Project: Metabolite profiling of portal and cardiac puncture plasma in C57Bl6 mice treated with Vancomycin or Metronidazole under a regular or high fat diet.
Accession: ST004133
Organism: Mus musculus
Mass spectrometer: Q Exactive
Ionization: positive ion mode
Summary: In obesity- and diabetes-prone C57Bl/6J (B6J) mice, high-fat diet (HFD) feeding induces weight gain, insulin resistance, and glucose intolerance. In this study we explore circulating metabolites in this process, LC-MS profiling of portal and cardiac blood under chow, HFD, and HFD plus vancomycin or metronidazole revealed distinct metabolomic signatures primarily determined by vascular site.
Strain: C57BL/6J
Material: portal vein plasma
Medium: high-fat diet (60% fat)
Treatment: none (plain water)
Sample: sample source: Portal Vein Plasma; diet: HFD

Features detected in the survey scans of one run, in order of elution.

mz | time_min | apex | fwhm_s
498.285 | 4.79 | 1.5e6 | 3
538.277 | 4.79 | 1.2e6 | 4
160.028 | 4.79 | 3.3e5 | 3
160.087 | 4.83 | 6.6e5 | 3
151.060 | 4.86 | 3.0e5 | 5
383.113 | 4.86 | 2.2e5 | 2
127.038 | 4.87 | 7.6e5 | 2
616.172 | 4.87 | 5.6e5 | 5
391.099 | 4.88 | 9.1e5 | 3
181.089 | 4.89 | 7.4e5 | 7
200.100 | 4.89 | 2.1e5 | 7
640.347 | 4.89 | 4.5e5 | 2
171.148 | 4.89 | 4.3e5 | 3
386.143 | 4.90 | 4.7e5 | 2
199.099 | 4.91 | 1.5e6 | 8
83.016 | 4.93 | 2.2e5 | 3
163.059 | 4.93 | 1.8e6 | 9
127.038 | 4.93 | 1.4e6 | 8
100.075 | 4.95 | 3.1e5 | 3
130.049 | 4.95 | 2.5e5 | 4
271.090 | 4.96 | 7.2e5 | 5
609.431 | 4.96 | 2.9e5 | 2
168.065 | 4.96 | 2.4e5 | 2
482.282 | 4.96 | 2.0e5 | 3
538.278 | 4.96 | 1.9e6 | 4
162.075 | 4.96 | 7.3e5 | 9
275.991 | 4.96 | 3.0e5 | 1
640.344 | 4.96 | 2.1e5 | 3
533.367 | 4.96 | 1.4e5 | 1
136.038 | 4.97 | 1.1e6 | 1
383.113 | 4.97 | 4.2e5 | 2
360.147 | 4.97 | 3.8e5 | 2
365.103 | 4.97 | 2.6e5 | 1
85.028 | 4.98 | 2.0e6 | 10
97.028 | 4.98 | 1.2e6 | 8
144.065 | 4.98 | 3.6e5 | 5
219.025 | 4.98 | 3.4e5 | 1
109.028 | 4.98 | 2.9e5 | 5
244.077 | 4.98 | 9.9e5 | 3
651.529 | 4.98 | 4.4e5 | 3
154.062 | 4.98 | 3.5e5 | 3
177.065 | 4.98 | 2.7e5 | 2
204.085 | 4.98 | 2.1e5 | 2
136.038 | 4.99 | 1.3e6 | 3
366.099 | 4.99 | 3.9e5 | 5
378.082 | 4.99 | 2.9e5 | 3
410.048 | 4.99 | 1.9e5 | 2
169.027 | 4.99 | 1.8e5 | 2
625.514 | 4.99 | 9.5e5 | 4
319.136 | 4.99 | 1.7e5 | 3
341.302 | 5.00 | 1.6e5 | 3
580.913 | 5.00 | 1.9e5 | 2
623.498 | 5.01 | 2.7e5 | 4
689.484 | 5.01 | 1.6e5 | 2
235.091 | 5.01 | 1.5e5 | 4
227.149 | 5.02 | 3.5e5 | 3
689.987 | 5.03 | 1.5e5 | 3
81.025 | 5.03 | 9.6e5 | 3
580.411 | 5.04 | 2.9e5 | 4
551.392 | 5.04 | 3.5e5 | 8
84.044 | 5.04 | 1.5e5 | 4
205.051 | 5.04 | 1.4e5 | 3
599.499 | 5.04 | 2.5e6 | 3
144.981 | 5.04 | 7.4e5 | 22
481.278 | 5.04 | 5.2e5 | 3
499.288 | 5.04 | 2.8e5 | 3
538.278 | 5.04 | 2.8e5 | 3
157.071 | 5.04 | 1.6e5 | 2
244.152 | 5.05 | 2.8e5 | 5
262.163 | 5.05 | 2.3e5 | 6
114.091 | 5.05 | 2.3e5 | 69
603.531 | 5.07 | 2.4e6 | 4
601.515 | 5.07 | 9.2e5 | 3
181.052 | 5.07 | 2.5e5 | 4
168.122 | 5.07 | 2.1e5 | 67
660.465 | 5.08 | 3.3e5 | 6
466.172 | 5.08 | 2.1e5 | 3
483.373 | 5.08 | 1.5e5 | 2
522.371 | 5.09 | 4.2e5 | 6
474.324 | 5.09 | 2.5e5 | 5
577.514 | 5.09 | 2.9e5 | 4
342.137 | 5.09 | 2.1e5 | 2
80.020 | 5.09 | 2.1e6 | 1
268.102 | 5.09 | 1.2e6 | 5
152.056 | 5.09 | 5.2e5 | 5
172.096 | 5.09 | 4.4e5 | 7
190.106 | 5.09 | 3.5e5 | 7
575.499 | 5.10 | 1.8e6 | 3
74.096 | 5.10 | 1.6e6 | 5
631.445 | 5.10 | 4.3e5 | 7
202.052 | 5.10 | 2.8e5 | 3
226.127 | 5.10 | 3.4e5 | 4
80.020 | 5.11 | 1.9e6 | 1
89.059 | 5.11 | 1.5e5 | 25
493.350 | 5.11 | 2.5e5 | 6
79.025 | 5.12 | 3.2e5 | 2
74.096 | 5.13 | 1.9e6 | 2
391.099 | 5.13 | 7.4e5 | 4
602.425 | 5.13 | 5.6e5 | 7
307.024 | 5.13 | 3.1e5 | 5
